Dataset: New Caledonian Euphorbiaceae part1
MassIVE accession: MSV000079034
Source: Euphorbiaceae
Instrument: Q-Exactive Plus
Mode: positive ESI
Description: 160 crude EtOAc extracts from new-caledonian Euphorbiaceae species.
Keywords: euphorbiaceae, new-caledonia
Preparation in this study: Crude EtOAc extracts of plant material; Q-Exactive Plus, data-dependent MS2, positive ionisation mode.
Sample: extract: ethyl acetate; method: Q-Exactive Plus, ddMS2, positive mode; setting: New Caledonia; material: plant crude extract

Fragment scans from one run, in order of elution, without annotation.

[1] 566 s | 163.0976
• 54.0345 → 88,
• 80.0373 → 8,
• 81.0452 → 59,
• 95.0605 → 10,
• 97.0762 → 5,
• 121.0639 → 9,
• 122.0714 → 100,
• 136.0869 → 57,
• 140.0819 → 7,
• 163.0976 → 79

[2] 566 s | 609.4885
• 165.0908 → 53,
• 485.2333 → 46,
• 503.2442 → 24,
• 515.2442 → 49,
• 531.2391 → 100,
• 532.2416 → 29,
• 549.2484 → 20,
• 550.2560 → 43,
• 559.2335 → 58,
• 591.2598 → 23

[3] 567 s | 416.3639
• 150.0674 → 25,
• 151.0752 → 100,
• 152.0797 → 9,
• 177.0908 → 9,
• 191.1064 → 24,
• 205.1218 → 4,
• 401.1773 → 6,
• 416.3644 → 6

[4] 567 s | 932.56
• 501.2292 → 24,
• 503.2472 → 50,
• 504.2480 → 25,
• 531.2394 → 24,
• 547.2336 → 100,
• 548.2369 → 62,
• 575.2286 → 38,
• 576.2308 → 23,
• 607.2540 → 40,
• 608.2565 → 28

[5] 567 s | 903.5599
• 491.2035 → 24,
• 503.2461 → 82,
• 504.2531 → 24,
• 519.2405 → 29,
• 521.2574 → 38,
• 537.2517 → 75,
• 538.2584 → 96,
• 547.2350 → 35,
• 565.2456 → 100,
• 566.2497 → 38

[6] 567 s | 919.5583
• 267.1502 → 32,
• 503.2505 → 58,
• 517.2284 → 30,
• 547.2367 → 100,
• 548.2438 → 39,
• 563.2316 → 46,
• 579.2631 → 37,
• 607.2579 → 74,
• 613.2677 → 41,
• 641.2627 → 46

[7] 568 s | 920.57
• 268.1574 → 40,
• 503.2517 → 67,
• 547.2360 → 100,
• 548.2423 → 75,
• 563.2292 → 54,
• 579.2647 → 40,
• 607.2579 → 59,
• 608.2610 → 43,
• 613.2691 → 46,
• 641.2615 → 49

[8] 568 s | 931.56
• 501.2317 → 25,
• 503.2490 → 40,
• 519.2444 → 16,
• 531.2427 → 22,
• 537.2540 → 18,
• 547.2365 → 100,
• 548.2406 → 28,
• 575.2319 → 39,
• 607.2579 → 44,
• 635.2536 → 22

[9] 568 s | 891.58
• 505.2529 → 34,
• 517.2524 → 34,
• 532.2446 → 62,
• 533.2477 → 100,
• 534.2509 → 68,
• 551.2580 → 31,
• 560.2395 → 30,
• 561.2426 → 49,
• 562.2453 → 36,
• 593.2691 → 30

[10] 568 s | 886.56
• 485.2357 → 22,
• 503.2462 → 38,
• 515.2463 → 32,
• 521.2620 → 11,
• 531.2414 → 100,
• 547.2357 → 13,
• 549.2517 → 24,
• 559.2361 → 54,
• 591.2624 → 34,
• 609.2729 → 13

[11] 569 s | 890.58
• 504.2497 → 36,
• 505.2530 → 31,
• 516.2492 → 38,
• 517.2532 → 34,
• 531.2415 → 37,
• 532.2444 → 100,
• 533.2475 → 94,
• 560.2394 → 51,
• 561.2423 → 54,
• 593.2687 → 35

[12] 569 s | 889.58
• 486.2413 → 24,
• 504.2503 → 33,
• 516.2499 → 35,
• 531.2415 → 56,
• 532.2447 → 100,
• 533.2474 → 29,
• 550.2548 → 27,
• 559.2360 → 26,
• 560.2397 → 51,
• 592.2667 → 30

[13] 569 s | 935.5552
• 491.2043 → 45,
• 492.2169 → 28,
• 501.2332 → 25,
• 503.2549 → 30,
• 519.2443 → 59,
• 551.2308 → 30,
• 563.2306 → 25,
• 564.2406 → 23,
• 565.2472 → 100,
• 623.2538 → 39

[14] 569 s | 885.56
• 475.2113 → 13,
• 501.2306 → 20,
• 503.2463 → 83,
• 531.2416 → 26,
• 547.2363 → 100,
• 548.2431 → 16,
• 549.2520 → 22,
• 559.2362 → 13,
• 579.2628 → 30,
• 607.2576 → 34

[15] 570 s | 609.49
• 165.0907 → 54,
• 476.2136 → 23,
• 485.2327 → 48,
• 503.2434 → 26,
• 515.2437 → 49,
• 531.2385 → 100,
• 532.2419 → 33,
• 550.2556 → 41,
• 559.2332 → 59,
• 591.2593 → 26

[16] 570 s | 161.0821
• 68.0501 → 18,
• 79.0296 → 28,
• 80.0374 → 19,
• 93.0451 → 31,
• 119.0605 → 8,
• 120.0558 → 70,
• 121.0639 → 62,
• 134.0715 → 19,
• 138.0664 → 8,
• 161.0823 → 100

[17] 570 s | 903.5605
• 491.2045 → 36,
• 492.2101 → 30,
• 503.2482 → 76,
• 519.2407 → 52,
• 520.2457 → 28,
• 537.2538 → 60,
• 538.2585 → 77,
• 547.2355 → 43,
• 565.2457 → 100,
• 566.2493 → 46

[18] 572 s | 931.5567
• 501.2301 → 20,
• 503.2479 → 32,
• 519.2405 → 16,
• 531.2398 → 30,
• 547.2335 → 100,
• 548.2376 → 27,
• 557.2193 → 18,
• 575.2290 → 49,
• 607.2549 → 47,
• 635.2491 → 27

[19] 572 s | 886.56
• 475.2096 → 10,
• 485.2334 → 22,
• 503.2439 → 34,
• 515.2439 → 33,
• 521.2596 → 11,
• 531.2388 → 100,
• 549.2492 → 24,
• 559.2334 → 52,
• 591.2596 → 34,
• 609.2700 → 13

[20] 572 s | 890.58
• 504.2473 → 35,
• 516.2468 → 37,
• 517.2504 → 32,
• 531.2391 → 36,
• 532.2421 → 100,
• 533.2452 → 98,
• 550.2516 → 31,
• 560.2368 → 52,
• 561.2398 → 56,
• 593.2657 → 35

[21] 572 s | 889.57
• 486.2386 → 23,
• 504.2480 → 32,
• 516.2473 → 35,
• 531.2390 → 54,
• 532.2419 → 100,
• 533.2452 → 32,
• 550.2530 → 27,
• 559.2339 → 29,
• 560.2368 → 55,
• 592.2629 → 32

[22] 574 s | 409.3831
• 69.0705 → 19,
• 81.0704 → 75,
• 95.0859 → 100,
• 107.0858 → 20,
• 109.1013 → 42,
• 121.1013 → 21,
• 123.1169 → 31,
• 135.1168 → 21,
• 137.1324 → 81,
• 149.1324 → 20

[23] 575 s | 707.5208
• 441.2251 → 5,
• 442.2289 → 2,
• 665.5057 → 1,
• 707.5208 → 100

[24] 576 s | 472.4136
• 57.0706 → 33,
• 69.0704 → 17,
• 71.0861 → 27,
• 83.0860 → 17,
• 97.1013 → 15,
• 149.0957 → 25,
• 164.1068 → 54,
• 165.0908 → 100,
• 194.1173 → 99,
• 206.1172 → 89

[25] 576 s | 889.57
• 486.2383 → 21,
• 504.2467 → 29,
• 516.2471 → 31,
• 531.2386 → 52,
• 532.2418 → 100,
• 533.2446 → 32,
• 550.2528 → 24,
• 559.2337 → 24,
• 560.2368 → 47,
• 592.2628 → 31

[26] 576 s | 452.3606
• 121.1004 → 7,
• 125.0598 → 7,
• 157.9170 → 6,
• 186.0648 → 63,
• 187.0360 → 100,
• 308.8120 → 9,
• 318.7920 → 8,
• 334.8040 → 7,
• 336.8022 → 11,
• 452.3611 → 97

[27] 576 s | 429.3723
• 57.0705 → 20,
• 71.0860 → 16,
• 85.1015 → 8,
• 95.0858 → 7,
• 149.0958 → 10,
• 163.1114 → 16,
• 165.0908 → 100,
• 177.0908 → 15,
• 191.1063 → 13,
• 205.1220 → 14

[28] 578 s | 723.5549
• 69.0704 → 5,
• 95.0859 → 5,
• 137.0596 → 31,
• 165.0909 → 100,
• 199.1118 → 5,
• 203.1065 → 11,
• 217.1218 → 6,
• 231.1737 → 5,
• 262.2525 → 7,
• 277.1799 → 5

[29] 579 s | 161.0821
• 68.0501 → 18,
• 79.0296 → 24,
• 80.0374 → 15,
• 93.0450 → 30,
• 105.0701 → 9,
• 119.0856 → 10,
• 120.0558 → 76,
• 121.0639 → 49,
• 134.0714 → 19,
• 161.0823 → 100

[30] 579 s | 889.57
• 504.2476 → 33,
• 515.2433 → 26,
• 516.2483 → 30,
• 531.2393 → 55,
• 532.2420 → 100,
• 533.2452 → 31,
• 550.2530 → 25,
• 559.2327 → 25,
• 560.2372 → 46,
• 592.2639 → 28
